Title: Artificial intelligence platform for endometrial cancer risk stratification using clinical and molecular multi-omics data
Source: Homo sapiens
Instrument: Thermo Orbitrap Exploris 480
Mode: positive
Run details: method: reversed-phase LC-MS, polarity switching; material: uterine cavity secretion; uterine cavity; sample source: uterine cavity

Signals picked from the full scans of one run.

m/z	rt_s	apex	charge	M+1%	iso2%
796.015	468	3.5e6	2	97	-
798.494	468	9.2e5	-	-	-
511.384	468	7.5e6	1	27	-
76.076	468	5.2e6	-	-	-
529.362	468	5.2e6	3	91	-
90.091	468	4.8e6	-	-	-
546.375	468	4.1e6	2	53	-
549.339	468	2.2e6	1	31	-
576.410	468	2.2e6	-	-	-
280.236	468	2.1e6	-	-	-
471.154	468	1.8e6	-	-	-
459.356	468	1.2e6	-	-	-
169.122	468	1.1e6	-	-	-
315.099	468	1.0e6	-	-	-
429.300	468	9.6e5	-	-	-
785.026	468	8.1e5	2	145	-
159.149	468	8.1e5	-	-	-
133.065	468	8.1e5	-	-	-
104.107	469	5.9e6	1	8	-
514.686	469	5.8e6	3	106	-
72.081	469	5.6e6	-	-	-
249.254	469	5.2e6	-	-	-
416.337	469	5.2e6	-	-	-
75.055	469	5.2e6	-	-	-
774.002	469	3.5e6	2	101	-
522.014	469	2.8e6	3	80	-
76.039	469	2.3e6	-	-	-
763.012	469	2.1e6	2	64	-
85.726	469	1.7e6	-	-	-
85.781	469	1.3e6	-	-	-
437.374	469	1.2e6	-	-	-
114.128	469	1.2e6	-	-	-
117.102	469	1.1e6	-	-	-
117.139	469	8.7e5	-	-	-
515.848	469	8.7e5	-	-	-
398.326	470	1.2e7	1	26	-
500.011	470	8.9e6	3	69	-
751.989	470	4.7e6	2	93	-
524.361	470	3.9e6	2	57	-
83.280	470	2.2e6	-	-	-
83.335	470	1.7e6	-	-	-
938.661	470	1.5e6	-	-	-
754.470	470	1.5e6	-	-	-
494.336	470	1.4e6	-	-	-
469.835	470	1.2e6	-	-	-
478.348	470	4.4e6	2	55	-
468.308	470	3.5e6	1	28	-
397.201	470	2.7e6	1	31	-
507.338	470	2.7e6	3	95	-
740.998	470	2.5e6	-	-	-
532.384	470	2.1e6	-	-	-
490.290	470	1.1e6	-	-	-
80.946	470	1.0e6	-	-	-
103.095	470	9.6e5	-	-	-
83.391	470	8.1e5	-	-	-
493.835	470	8.1e5	-	-	-
489.340	471	1.4e7	1	22	-
467.358	471	9.3e6	1	32	-
485.336	471	8.7e6	3	83	-
729.977	471	7.3e6	2	68	-
542.324	471	5.8e6	1	32	-
502.348	471	5.0e6	2	45	-
456.335	471	4.2e6	2	45	-
80.834	471	3.6e6	-	-	-
492.663	471	3.6e6	3	64	-
332.316	471	3.4e6	-	-	-
718.986	471	3.1e6	2	88	-
80.890	471	2.6e6	-	-	-
466.353	471	1.7e6	-	-	-
472.342	471	1.7e6	-	-	-
302.269	471	1.6e6	-	-	-
564.306	471	1.5e6	-	-	-
386.326	471	1.2e6	-	-	-
621.392	471	9.3e5	-	-	-
114.091	471	8.9e5	-	-	-
419.183	471	8.6e5	-	-	-
696.973	472	7.6e6	2	73	-
894.636	472	2.4e6	-	-	-
103.125	472	9.1e5	-	-	-
447.821	472	8.0e5	-	-	-
707.964	472	9.5e6	2	75	-
470.660	472	6.9e6	3	62	-
78.388	472	6.0e6	-	-	-
78.444	472	4.3e6	-	-	-
480.335	472	3.4e6	-	-	-
477.988	472	2.7e6	3	102	-
78.499	472	2.1e6	-	-	-
425.809	472	1.8e6	-	-	-
942.636	472	1.8e6	-	-	-
75.942	473	9.5e6	-	-	-
167.034	473	6.7e6	-	-	-
455.985	473	5.4e6	3	59	-
850.610	473	4.4e6	1	52	-
209.081	473	4.4e6	-	-	-
434.322	473	3.1e6	2	70	-
263.270	473	2.9e6	-	-	-
191.070	473	2.6e6	-	-	-
81.070	473	2.0e6	-	-	-
121.028	473	1.9e6	-	-	-
488.358	473	1.7e6	-	-	-
